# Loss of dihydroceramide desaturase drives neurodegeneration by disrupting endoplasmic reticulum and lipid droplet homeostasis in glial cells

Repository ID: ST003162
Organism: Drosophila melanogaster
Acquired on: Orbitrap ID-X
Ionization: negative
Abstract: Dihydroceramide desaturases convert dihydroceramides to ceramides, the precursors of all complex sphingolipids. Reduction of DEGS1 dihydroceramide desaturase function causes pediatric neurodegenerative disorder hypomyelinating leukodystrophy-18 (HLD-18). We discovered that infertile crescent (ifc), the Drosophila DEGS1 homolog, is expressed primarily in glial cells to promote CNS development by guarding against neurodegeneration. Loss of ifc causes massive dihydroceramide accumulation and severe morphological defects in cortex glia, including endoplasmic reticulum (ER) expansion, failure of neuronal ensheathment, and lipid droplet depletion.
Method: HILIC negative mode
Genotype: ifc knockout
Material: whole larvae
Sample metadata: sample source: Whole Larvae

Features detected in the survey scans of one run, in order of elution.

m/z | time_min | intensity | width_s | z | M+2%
260.044 | 7.65 | 3.0e4 | 9 | - | -
876.013 | 7.65 | 1.7e4 | 2 | - | -
262.037 | 7.66 | 1.2e5 | 9 | - | -
205.035 | 7.66 | 9.0e4 | 2 | - | -
260.041 | 7.66 | 6.1e4 | 6 | - | -
88.040 | 7.67 | 1.7e5 | 13 | - | -
202.071 | 7.67 | 3.3e4 | 3 | - | -
543.057 | 7.67 | 1.6e4 | 5 | 1 | -
128.035 | 7.68 | 1.5e5 | 27 | - | -
282.015 | 7.68 | 1.0e5 | 11 | - | -
764.204 | 7.68 | 2.7e4 | 3 | 1 | -
112.052 | 7.69 | 5.5e4 | 4 | - | -
926.257 | 7.69 | 3.4e4 | 9 | - | -
666.217 | 7.69 | 2.5e4 | 7 | - | -
89.024 | 7.69 | 8.5e4 | 3 | - | -
90.010 | 7.71 | 2.8e4 | 2 | - | -
764.196 | 7.71 | 1.3e4 | 3 | - | -
88.988 | 7.72 | 3.6e4 | 2 | - | -
112.052 | 7.72 | 6.6e4 | 8 | - | -
125.024 | 7.72 | 2.1e4 | 15 | - | -
358.000 | 7.73 | 7.0e4 | 8 | - | -
503.164 | 7.73 | 4.5e4 | 5 | - | -
98.956 | 7.73 | 3.6e4 | 3 | - | -
121.029 | 7.73 | 1.9e4 | 78 | - | -
141.021 | 7.74 | 2.8e4 | 3 | - | -
83.025 | 7.75 | 5.0e4 | 14 | - | -
88.988 | 7.75 | 4.1e4 | 9 | - | -
98.025 | 7.75 | 3.4e4 | 4 | - | -
123.902 | 7.75 | 2.4e4 | 28 | - | -
99.020 | 7.77 | 6.8e4 | 4 | - | -
98.956 | 7.77 | 4.3e4 | 5 | - | -
90.010 | 7.77 | 2.9e4 | 4 | - | -
194.928 | 7.77 | 2.7e4 | 7 | - | -
74.025 | 7.78 | 3.2e4 | 3 | - | -
205.035 | 7.79 | 1.5e5 | 4 | - | -
118.942 | 7.79 | 1.2e4 | 12 | - | -
282.953 | 7.80 | 3.1e4 | 6 | - | -
233.114 | 7.80 | 1.5e4 | 10 | 1 | -
157.052 | 7.80 | 1.4e4 | 3 | - | -
93.001 | 7.81 | 2.8e4 | 5 | - | -
88.040 | 7.82 | 1.3e5 | 4 | - | -
96.962 | 7.82 | 1.2e4 | 7 | - | -
184.986 | 7.83 | 1.6e5 | 9 | 1 | 1
178.051 | 7.83 | 1.2e5 | 8 | - | -
90.010 | 7.83 | 3.1e4 | 3 | - | -
763.185 | 7.83 | 1.2e4 | 7 | - | -
78.959 | 7.85 | 9.2e4 | 4 | - | -
89.024 | 7.85 | 8.0e4 | 15 | - | -
99.020 | 7.85 | 7.5e4 | 14 | - | -
133.014 | 7.85 | 5.8e4 | 2 | - | -
97.041 | 7.85 | 3.3e4 | 2 | - | -
119.025 | 7.85 | 3.1e4 | 5 | - | -
135.045 | 7.85 | 3.0e4 | 9 | - | -
100.986 | 7.85 | 2.3e4 | 7 | - | -
101.024 | 7.85 | 1.8e4 | 4 | - | -
666.220 | 7.85 | 4.2e4 | 8 | 1 | -
91.030 | 7.85 | 3.0e4 | 13 | - | -
505.989 | 7.86 | 1.0e5 | 7 | 1 | 3
97.041 | 7.86 | 3.1e4 | 2 | - | -
263.476 | 7.86 | 1.6e4 | 9 | 2 | -
203.104 | 7.87 | 1.7e5 | 5 | 1 | 1
505.990 | 7.87 | 7.2e4 | 4 | 1 | 5
527.959 | 7.87 | 1.8e4 | 10 | 1 | 16
88.040 | 7.89 | 1.3e5 | 2 | - | -
98.956 | 7.89 | 2.0e4 | 3 | - | -
666.219 | 7.90 | 2.9e4 | 3 | 1 | -
141.021 | 7.90 | 2.7e4 | 9 | - | -
157.052 | 7.90 | 1.7e4 | 6 | - | -
253.071 | 7.91 | 6.4e4 | 8 | 1 | -
88.988 | 7.91 | 2.7e4 | 9 | - | -
426.022 | 7.91 | 2.1e4 | 10 | 1 | -
156.946 | 7.91 | 1.7e4 | 16 | - | -
101.024 | 7.92 | 1.7e4 | 13 | - | -
96.970 | 7.96 | 3.0e4 | 3 | - | -
174.957 | 7.96 | 2.2e4 | 16 | - | -
303.039 | 7.97 | 6.0e4 | 7 | 1 | -
275.089 | 7.97 | 1.9e4 | 7 | 1 | -
141.021 | 7.98 | 2.5e4 | 5 | - | -
116.072 | 7.99 | 2.9e4 | 28 | - | -
116.035 | 7.99 | 2.6e4 | 27 | - | -
157.052 | 7.99 | 1.7e4 | 5 | - | -
742.071 | 7.99 | 1.4e4 | 6 | 1 | -
97.041 | 8.00 | 3.7e4 | 14 | 1 | -
119.025 | 8.00 | 2.7e4 | 5 | - | -
113.036 | 8.00 | 2.4e4 | 10 | - | -
96.960 | 8.01 | 1.9e5 | 2 | - | -
88.040 | 8.01 | 1.4e5 | 20 | - | -
89.025 | 8.01 | 7.5e4 | 4 | - | -
74.025 | 8.01 | 3.7e4 | 7 | - | -
98.025 | 8.01 | 3.5e4 | 32 | - | -
90.010 | 8.01 | 2.9e4 | 16 | - | -
112.052 | 8.02 | 5.6e4 | 16 | - | -
93.001 | 8.02 | 3.0e4 | 14 | - | -
83.025 | 8.03 | 4.4e4 | 4 | - | -
135.045 | 8.03 | 2.7e4 | 24 | - | -
100.986 | 8.03 | 2.2e4 | 6 | - | -
145.098 | 8.03 | 1.2e4 | 9 | - | -
260.125 | 8.05 | 1.6e5 | 8 | 1 | -
276.028 | 8.07 | 4.3e4 | 7 | 1 | -
119.025 | 8.07 | 2.7e4 | 21 | - | -
141.021 | 8.07 | 2.3e4 | 9 | - | -
189.088 | 8.07 | 2.0e4 | 8 | - | -
88.988 | 8.07 | 1.5e4 | 4 | - | -
282.107 | 8.07 | 1.3e4 | 9 | 1 | -
91.030 | 8.08 | 2.7e4 | 3 | - | -
113.036 | 8.08 | 2.6e4 | 25 | 1 | -
116.929 | 8.08 | 2.4e4 | 12 | - | -
166.975 | 8.08 | 1.7e4 | 6 | - | -
111.009 | 8.09 | 1.8e4 | 2 | - | -
611.146 | 8.12 | 1.3e4 | 5 | 1 | -
156.946 | 8.14 | 7.5e4 | 3 | - | -
93.001 | 8.14 | 2.4e4 | 2 | 1 | -
87.009 | 8.15 | 6.1e4 | 2 | - | -
827.270 | 8.16 | 2.1e4 | 11 | 1 | -
76.970 | 8.17 | 2.3e4 | 11 | - | -
85.030 | 8.19 | 4.2e4 | 4 | 1 | -
126.989 | 8.20 | 1.5e5 | 4 | - | -
141.021 | 8.20 | 2.4e4 | 7 | - | -
91.022 | 8.21 | 1.2e5 | 5 | - | -
91.030 | 8.21 | 2.9e4 | 9 | - | -
101.024 | 8.21 | 1.8e4 | 25 | - | -
405.030 | 8.21 | 1.6e4 | 7 | - | -
203.947 | 8.21 | 1.2e4 | 8 | - | -
173.009 | 8.21 | 8.2e4 | 7 | 1 | -
405.017 | 8.21 | 5.9e4 | 6 | 1 | 12
85.030 | 8.21 | 4.8e4 | 1 | 1 | -
231.000 | 8.21 | 4.6e4 | 8 | 1 | -
90.971 | 8.21 | 4.1e4 | 6 | - | -
294.994 | 8.21 | 3.2e4 | 12 | - | -
246.978 | 8.21 | 2.8e4 | 6 | - | -
217.016 | 8.21 | 2.6e4 | 8 | - | -
213.990 | 8.21 | 2.2e4 | 9 | 1 | -
228.967 | 8.21 | 2.0e4 | 5 | - | -
128.986 | 8.21 | 2.0e4 | 8 | - | -
273.011 | 8.21 | 1.9e4 | 8 | - | -
597.045 | 8.21 | 1.9e4 | 4 | 1 | 26
170.997 | 8.21 | 1.2e4 | 9 | - | -
127.990 | 8.22 | 2.0e4 | 7 | - | -
420.995 | 8.22 | 1.3e4 | 6 | - | -
147.030 | 8.23 | 4.4e4 | 10 | 1 | -
88.041 | 8.24 | 1.0e5 | 4 | - | -
95.006 | 8.24 | 5.6e4 | 7 | - | -
157.014 | 8.24 | 4.9e4 | 9 | - | -
114.996 | 8.24 | 3.7e4 | 8 | - | -
74.994 | 8.24 | 2.1e4 | 9 | - | -
597.046 | 8.24 | 2.0e4 | 3 | 1 | -
128.035 | 8.25 | 1.3e5 | 11 | - | -
87.009 | 8.25 | 1.1e5 | 7 | 1 | -
168.999 | 8.25 | 8.0e4 | 8 | 1 | 2
191.025 | 8.25 | 7.0e4 | 10 | - | -
85.030 | 8.25 | 4.6e4 | 3 | - | -
191.013 | 8.25 | 2.8e4 | 6 | - | -
213.002 | 8.25 | 2.4e4 | 11 | - | -
191.028 | 8.25 | 2.1e4 | 4 | - | -
193.026 | 8.25 | 1.7e4 | 9 | - | -
121.030 | 8.25 | 1.5e4 | 52 | - | -
173.489 | 8.25 | 1.3e4 | 11 | - | -
129.019 | 8.25 | 6.7e4 | 9 | 1 | -
103.040 | 8.25 | 2.4e4 | 17 | - | -
112.052 | 8.27 | 5.3e4 | 14 | - | -
86.975 | 8.27 | 2.3e4 | 6 | - | -
827.271 | 8.27 | 1.5e4 | 7 | - | -
136.002 | 8.27 | 1.4e4 | 7 | - | -
83.025 | 8.28 | 4.1e4 | 6 | - | -
178.051 | 8.29 | 1.3e5 | 29 | 1 | -
91.030 | 8.29 | 2.6e4 | 4 | 1 | -
78.959 | 8.29 | 1.9e4 | 3 | - | -
388.954 | 8.29 | 1.3e4 | 8 | - | -
91.022 | 8.30 | 1.1e5 | 19 | - | -
74.025 | 8.30 | 3.1e4 | 30 | - | -
97.041 | 8.32 | 3.1e4 | 8 | - | -
141.021 | 8.32 | 2.5e4 | 11 | - | -
180.067 | 8.32 | 1.6e4 | 11 | - | -
87.009 | 8.33 | 6.9e4 | 5 | - | -
116.072 | 8.34 | 2.4e4 | 2 | - | -
135.045 | 8.34 | 2.3e4 | 3 | - | -
93.001 | 8.36 | 2.5e4 | 7 | 1 | -
78.959 | 8.36 | 1.9e4 | 4 | - | -
604.073 | 8.37 | 1.3e4 | 5 | - | -
371.539 | 8.38 | 1.4e4 | 4 | 2 | -
78.959 | 8.38 | 1.8e4 | 2 | - | -
744.088 | 8.38 | 1.5e4 | 8 | - | -
86.975 | 8.40 | 3.4e4 | 16 | - | -
102.056 | 8.40 | 1.2e4 | 200 | - | -
88.041 | 8.41 | 1.0e5 | 3 | - | -
119.025 | 8.41 | 2.6e4 | 3 | - | -
130.087 | 8.42 | 5.6e4 | 54 | - | -
116.072 | 8.42 | 2.6e4 | 9 | - | -
178.051 | 8.43 | 1.0e5 | 2 | 1 | -
134.047 | 8.43 | 1.8e4 | 13 | - | -
112.986 | 8.43 | 1.7e4 | 13 | - | -
82.030 | 8.43 | 1.2e4 | 6 | - | -
91.030 | 8.44 | 2.6e4 | 8 | - | -
90.010 | 8.44 | 2.6e4 | 51 | - | -
78.959 | 8.44 | 1.8e4 | 3 | - | -
123.902 | 8.44 | 1.7e4 | 7 | - | -
178.051 | 8.46 | 9.6e4 | 4 | - | -
89.025 | 8.46 | 5.6e4 | 4 | - | -
118.051 | 8.46 | 1.6e4 | 3 | - | -
96.960 | 8.48 | 3.8e4 | 2 | - | -
112.052 | 8.49 | 4.6e4 | 7 | - | -
141.021 | 8.49 | 2.0e4 | 5 | - | -
128.035 | 8.50 | 1.1e5 | 5 | - | -
100.986 | 8.50 | 1.7e4 | 11 | - | -
123.902 | 8.50 | 1.7e4 | 14 | - | -
78.959 | 8.50 | 1.6e4 | 5 | - | -
178.051 | 8.51 | 9.6e4 | 2 | - | -
111.009 | 8.53 | 8.8e4 | 4 | - | -
83.025 | 8.54 | 3.2e4 | 3 | - | -
178.051 | 8.55 | 8.9e4 | 4 | - | -
119.025 | 8.55 | 2.3e4 | 6 | - | -
93.010 | 8.56 | 1.7e5 | 4 | - | -
86.975 | 8.58 | 2.8e4 | 15 | - | -
93.001 | 8.58 | 2.6e4 | 10 | - | -
118.051 | 8.58 | 1.7e4 | 17 | 1 | -
78.959 | 8.58 | 1.7e4 | 4 | - | -
178.051 | 8.59 | 9.7e4 | 4 | - | -
112.052 | 8.59 | 4.5e4 | 8 | - | -
350.920 | 8.59 | 3.7e4 | 31 | - | -
116.072 | 8.59 | 2.4e4 | 29 | - | -
196.939 | 8.60 | 4.1e4 | 31 | - | -
214.937 | 8.60 | 2.1e4 | 73 | - | -
141.021 | 8.61 | 2.4e4 | 15 | - | -
166.054 | 8.61 | 1.3e4 | 10 | - | -
93.001 | 8.62 | 2.5e4 | 5 | - | -
112.986 | 8.62 | 1.8e4 | 5 | - | -
78.959 | 8.62 | 1.3e4 | 3 | - | -
98.025 | 8.64 | 2.7e4 | 5 | - | -
103.040 | 8.64 | 1.8e4 | 9 | - | -
178.051 | 8.66 | 1.0e5 | 4 | - | -
119.025 | 8.66 | 2.3e4 | 5 | - | -
128.035 | 8.67 | 1.1e5 | 8 | - | -
157.052 | 8.67 | 1.5e4 | 5 | - | -
78.959 | 8.67 | 1.2e4 | 4 | - | -
173.009 | 8.71 | 1.1e5 | 11 | - | -
93.010 | 8.74 | 1.5e5 | 5 | - | -
129.019 | 8.74 | 1.1e5 | 11 | 1 | -
85.030 | 8.75 | 2.7e4 | 10 | 1 | -
78.959 | 8.75 | 1.2e4 | 4 | - | -
119.025 | 8.79 | 2.2e4 | 3 | - | -
93.001 | 8.80 | 2.6e4 | 3 | - | -
86.975 | 8.81 | 2.5e4 | 35 | - | -
119.025 | 8.81 | 2.3e4 | 8 | - | -
116.929 | 8.81 | 1.5e4 | 15 | - | -
234.924 | 8.82 | 1.6e4 | 136 | - | -
166.054 | 8.82 | 1.4e4 | 16 | - | -
78.959 | 8.82 | 1.3e4 | 4 | - | -
173.009 | 8.84 | 4.3e4 | 3 | - | -
119.025 | 8.86 | 2.3e4 | 3 | - | -
116.035 | 8.86 | 1.6e4 | 25 | - | -
98.025 | 8.87 | 3.1e4 | 11 | - | -
173.009 | 8.87 | 2.5e4 | 6 | - | -
134.047 | 8.88 | 1.9e4 | 44 | - | -
100.986 | 8.88 | 1.7e4 | 6 | - | -
196.939 | 8.89 | 4.1e4 | 18 | - | -
111.009 | 8.89 | 3.4e4 | 11 | - | -
118.051 | 8.89 | 1.6e4 | 9 | - | -
121.041 | 8.89 | 1.5e4 | 10 | - | -
87.009 | 8.89 | 1.4e4 | 16 | - | -
78.959 | 8.90 | 1.2e4 | 6 | - | -
100.986 | 8.93 | 1.7e4 | 11 | - | -
93.001 | 8.95 | 2.8e4 | 9 | - | -
112.052 | 8.96 | 4.7e4 | 18 | - | -
91.030 | 8.96 | 2.5e4 | 6 | - | -
91.022 | 8.97 | 1.0e5 | 4 | - | -
112.986 | 8.97 | 1.8e4 | 25 | - | -
76.970 | 8.97 | 1.3e4 | 27 | - | -
462.067 | 8.98 | 6.0e4 | 6 | 1 | 2
230.530 | 8.98 | 5.5e4 | 6 | - | -
166.054 | 8.98 | 1.4e4 | 9 | - | -
119.025 | 9.00 | 2.6e4 | 11 | - | -
93.001 | 9.01 | 2.6e4 | 4 | - | -
141.021 | 9.01 | 2.4e4 | 26 | - | -
113.036 | 9.01 | 2.1e4 | 4 | 1 | -
118.051 | 9.01 | 1.8e4 | 59 | - | -
101.024 | 9.01 | 1.5e4 | 8 | - | -
82.030 | 9.01 | 1.3e4 | 36 | - | -
97.041 | 9.02 | 3.0e4 | 4 | - | -
100.986 | 9.02 | 1.8e4 | 7 | - | -
87.009 | 9.02 | 1.2e4 | 4 | - | -
98.025 | 9.03 | 2.8e4 | 7 | - | -
260.033 | 9.04 | 2.5e4 | 3 | - | -
341.108 | 9.04 | 2.4e4 | 3 | - | -
180.067 | 9.04 | 1.9e4 | 3 | - | -
96.960 | 9.05 | 4.2e4 | 4 | - | -
145.098 | 9.06 | 1.4e4 | 9 | - | -
87.009 | 9.07 | 1.4e4 | 6 | - | -
307.151 | 9.09 | 1.9e5 | 13 | - | -
135.945 | 9.09 | 2.0e4 | 43 | - | -
88.040 | 9.11 | 9.9e4 | 13 | - | -
119.025 | 9.12 | 2.4e4 | 4 | - | -
157.052 | 9.13 | 1.9e4 | 4 | - | -
308.154 | 9.13 | 1.8e4 | 13 | - | -
82.030 | 9.16 | 1.2e4 | 11 | - | -
114.056 | 9.17 | 6.1e4 | 3 | - | -
87.009 | 9.17 | 1.3e4 | 3 | - | -
166.054 | 9.18 | 1.4e4 | 20 | 1 | -
128.035 | 9.19 | 1.1e5 | 15 | - | -
178.051 | 9.19 | 9.8e4 | 10 | - | -
196.939 | 9.19 | 3.8e4 | 10 | - | -
100.986 | 9.19 | 1.9e4 | 8 | - | -
112.986 | 9.19 | 1.7e4 | 6 | - | -
157.052 | 9.19 | 1.5e4 | 5 | - | -
91.022 | 9.20 | 9.4e4 | 5 | - | -
101.024 | 9.22 | 1.4e4 | 5 | - | -
135.045 | 9.26 | 2.7e4 | 49 | - | -
121.041 | 9.27 | 1.5e4 | 26 | - | -
128.035 | 9.29 | 1.2e5 | 4 | - | -
88.040 | 9.29 | 1.1e5 | 27 | - | -
178.051 | 9.29 | 9.9e4 | 4 | - | -
89.024 | 9.29 | 6.3e4 | 34 | 1 | -
96.960 | 9.29 | 5.2e4 | 38 | - | -
90.010 | 9.29 | 2.7e4 | 15 | - | -
91.030 | 9.29 | 2.6e4 | 17 | - | -
113.036 | 9.29 | 2.1e4 | 8 | - | -
76.970 | 9.29 | 2.0e4 | 40 | - | -
87.009 | 9.29 | 1.7e4 | 12 | - | -
88.988 | 9.29 | 1.2e4 | 17 | - | -
74.025 | 9.32 | 2.5e4 | 4 | - | -
157.052 | 9.34 | 1.8e4 | 5 | - | -
191.020 | 9.36 | 1.9e5 | 25 | - | -
82.030 | 9.37 | 1.3e4 | 7 | - | -
116.035 | 9.38 | 2.2e4 | 22 | 1 | -
113.036 | 9.38 | 2.0e4 | 9 | - | -
103.040 | 9.38 | 1.9e4 | 14 | - | -
178.051 | 9.39 | 9.7e4 | 10 | - | -
141.021 | 9.39 | 2.3e4 | 12 | - | -
116.929 | 9.39 | 2.2e4 | 19 | - | -
116.072 | 9.46 | 2.4e4 | 88 | - | -
119.025 | 9.46 | 2.4e4 | 4 | - | -
100.986 | 9.46 | 2.1e4 | 19 | - | -
86.975 | 9.46 | 1.5e4 | 8 | - | -
157.052 | 9.48 | 1.8e4 | 12 | - | -
178.051 | 9.49 | 9.7e4 | 8 | - | -
196.939 | 9.49 | 4.0e4 | 12 | - | -
119.025 | 9.49 | 2.5e4 | 6 | - | -
113.036 | 9.54 | 2.1e4 | 4 | - | -
100.986 | 9.54 | 2.0e4 | 10 | - | -
134.048 | 9.55 | 1.4e4 | 3 | - | -
88.988 | 9.64 | 1.2e4 | 15 | - | -
119.025 | 9.65 | 2.6e4 | 3 | - | -
121.041 | 9.65 | 1.6e4 | 44 | - | -
178.051 | 9.66 | 9.7e4 | 14 | - | -
74.025 | 9.66 | 2.8e4 | 8 | - | -
91.030 | 9.66 | 2.6e4 | 4 | - | -
116.035 | 9.66 | 2.1e4 | 4 | - | -
113.036 | 9.66 | 2.0e4 | 11 | - | -
86.975 | 9.66 | 1.5e4 | 4 | - | -
152.072 | 9.66 | 1.2e4 | 18 | - | -
128.035 | 9.67 | 1.1e5 | 24 | - | -
112.052 | 9.67 | 5.0e4 | 18 | - | -
196.939 | 9.67 | 4.0e4 | 10 | - | -
141.021 | 9.67 | 2.4e4 | 21 | - | -
123.902 | 9.67 | 2.1e4 | 90 | - | -
157.052 | 9.67 | 1.7e4 | 4 | - | -
100.986 | 9.69 | 2.0e4 | 4 | - | -
88.041 | 9.70 | 9.1e4 | 3 | - | -
128.035 | 9.71 | 1.1e5 | 6 | - | -
89.025 | 9.71 | 5.3e4 | 4 | - | -
90.010 | 9.71 | 2.6e4 | 20 | - | -
157.052 | 9.72 | 1.8e4 | 6 | - | -
86.975 | 9.73 | 1.3e4 | 8 | - | -
141.021 | 9.81 | 2.2e4 | 12 | - | -
83.025 | 9.83 | 4.0e4 | 4 | - | -
119.025 | 9.83 | 2.5e4 | 6 | - | -
113.036 | 9.83 | 2.1e4 | 4 | - | -
88.041 | 9.86 | 9.7e4 | 3 | - | -
91.030 | 9.86 | 2.7e4 | 21 | - | -
74.025 | 9.86 | 2.6e4 | 7 | - | -
87.009 | 9.86 | 1.4e4 | 12 | - | -
113.036 | 9.87 | 2.1e4 | 9 | - | -
95.980 | 9.89 | 1.4e4 | 71 | - | -
86.975 | 9.89 | 1.2e4 | 6 | - | -
131.083 | 9.90 | 2.1e4 | 8 | - | -
88.041 | 9.92 | 8.9e4 | 5 | - | -
96.960 | 9.92 | 3.2e4 | 3 | - | -
178.051 | 9.93 | 9.7e4 | 5 | - | -
76.970 | 9.96 | 1.6e4 | 18 | - | -
90.010 | 9.97 | 2.9e4 | 18 | - | -
101.024 | 9.98 | 1.5e4 | 46 | - | -
119.025 | 10.02 | 2.3e4 | 3 | - | -
141.021 | 10.04 | 2.4e4 | 10 | - | -
82.030 | 10.04 | 1.6e4 | 13 | - | -
86.975 | 10.04 | 1.3e4 | 8 | - | -
128.035 | 10.05 | 1.1e5 | 17 | - | -
178.051 | 10.05 | 1.0e5 | 6 | - | -
119.025 | 10.05 | 2.5e4 | 7 | - | -
111.020 | 10.05 | 1.3e4 | 34 | - | -
74.025 | 10.06 | 2.8e4 | 13 | - | -
91.030 | 10.06 | 2.7e4 | 6 | - | -
87.009 | 10.07 | 1.4e4 | 11 | - | -
196.939 | 10.08 | 3.8e4 | 9 | - | -
113.036 | 10.08 | 2.2e4 | 8 | - | -
103.040 | 10.10 | 2.1e4 | 22 | - | -
196.939 | 10.11 | 3.8e4 | 4 | - | -
96.960 | 10.13 | 3.7e4 | 30 | - | -
74.025 | 10.13 | 2.5e4 | 5 | - | -
82.030 | 10.13 | 1.5e4 | 13 | - | -
166.054 | 10.13 | 1.4e4 | 86 | - | -
86.975 | 10.13 | 1.4e4 | 15 | - | -
